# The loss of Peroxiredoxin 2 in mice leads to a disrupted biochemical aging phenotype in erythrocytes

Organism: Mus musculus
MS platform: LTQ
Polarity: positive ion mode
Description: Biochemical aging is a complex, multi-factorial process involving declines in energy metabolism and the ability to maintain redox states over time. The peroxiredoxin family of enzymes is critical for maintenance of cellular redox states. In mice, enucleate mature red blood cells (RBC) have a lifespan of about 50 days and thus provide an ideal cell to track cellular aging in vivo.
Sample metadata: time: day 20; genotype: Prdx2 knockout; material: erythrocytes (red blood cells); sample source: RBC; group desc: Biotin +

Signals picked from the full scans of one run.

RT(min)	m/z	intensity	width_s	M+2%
0.61	201.1	1.6e4	10	-
0.62	566.7	3.2e4	3	-
0.62	888.2	2.9e4	3	-
0.62	327.8	2.5e4	4	-
0.62	433.3	2.4e4	5	-
0.62	255.1	1.9e4	7	-
0.62	301.2	1.7e4	2	-
0.62	260.0	1.7e4	4	-
0.62	849.8	1.4e4	2	-
0.62	538.4	1.1e4	2	-
0.62	962.7	9.5e3	2	-
0.63	650.6	7.1e4	3	-
0.63	664.5	6.2e4	2	-
0.63	580.6	5.4e4	4	-
0.63	718.5	4.8e4	5	-
0.63	430.8	4.8e4	5	-
0.63	886.5	4.8e4	3	-
0.63	902.4	4.7e4	3	-
0.63	623.5	3.4e4	2	-
0.63	724.6	3.3e4	2	-
0.63	970.2	3.0e4	2	-
0.63	786.6	2.8e4	4	-
0.63	910.7	2.7e4	2	-
0.63	395.7	2.5e4	2	-
0.63	776.7	2.4e4	3	-
0.63	810.6	2.4e4	3	-
0.63	640.7	2.3e4	3	-
0.63	748.5	2.2e4	3	-
0.63	920.5	2.2e4	3	-
0.63	658.7	1.8e4	4	-
0.63	759.7	1.6e4	3	-
0.63	757.7	1.5e4	2	-
0.63	892.7	1.5e4	3	-
0.63	828.6	1.3e4	2	-
0.63	885.1	1.3e4	3	-
0.63	928.5	1.2e4	2	-
0.63	419.4	1.2e4	2	-
0.63	818.5	7.6e4	3	-
0.63	616.6	7.1e4	4	20
0.63	700.6	5.9e4	3	23
0.63	428.6	5.8e4	2	-
0.63	784.5	5.2e4	3	-
0.63	802.5	5.0e4	4	-
0.63	716.5	4.9e4	2	-
0.63	768.5	4.9e4	3	-
0.63	290.9	4.9e4	4	-
0.63	732.5	4.1e4	4	-
0.63	532.7	3.8e4	4	-
0.63	699.5	3.8e4	4	-
0.63	852.5	3.4e4	3	-
0.63	634.6	3.1e4	3	-
0.63	918.4	3.0e4	2	-
0.63	882.4	2.5e4	2	-
0.63	884.5	2.5e4	3	-
0.63	835.6	2.5e4	3	-
0.63	596.6	2.5e4	3	-
0.63	774.6	2.4e4	3	-
0.63	792.5	2.4e4	3	-
0.63	675.5	2.1e4	2	-
0.63	793.4	2.1e4	2	-
0.63	842.6	2.1e4	3	-
0.63	894.6	2.1e4	3	-
0.63	556.6	2.0e4	2	-
0.63	742.6	1.9e4	4	-
0.63	528.7	1.9e4	4	-
0.63	814.4	1.9e4	4	-
0.63	858.5	1.7e4	3	-
0.63	573.7	1.5e4	3	-
0.63	935.5	1.4e4	2	-
0.63	901.5	1.3e4	2	-
0.63	625.9	1.3e4	2	-
0.63	777.2	1.2e4	2	-
0.64	578.6	7.9e4	2	-
0.64	648.6	6.6e4	2	-
0.64	850.5	6.5e4	3	-
0.64	564.6	6.3e4	3	-
0.64	261.0	6.0e4	4	-
0.64	496.6	5.9e4	3	-
0.64	412.7	5.8e4	4	16
0.64	798.5	5.8e4	2	-
0.64	328.8	5.7e4	4	-
0.64	866.4	5.6e4	3	-
0.64	665.9	5.2e4	3	-
0.64	510.6	5.0e4	4	-
0.64	662.6	4.6e4	3	-
0.64	690.5	4.1e4	3	-
0.64	512.6	4.0e4	3	-
0.64	730.5	4.0e4	2	-
0.64	672.6	3.9e4	3	-
0.64	800.5	3.5e4	2	-
0.64	706.5	3.5e4	2	-
0.64	691.6	3.5e4	2	-
0.64	606.5	3.3e4	3	-
0.64	870.5	3.3e4	4	-
0.64	860.5	3.2e4	3	-
0.64	622.7	3.1e4	3	-
0.64	816.7	3.0e4	3	-
0.64	638.6	2.8e4	3	-
0.64	554.5	2.7e4	2	-
0.64	740.6	2.5e4	3	-
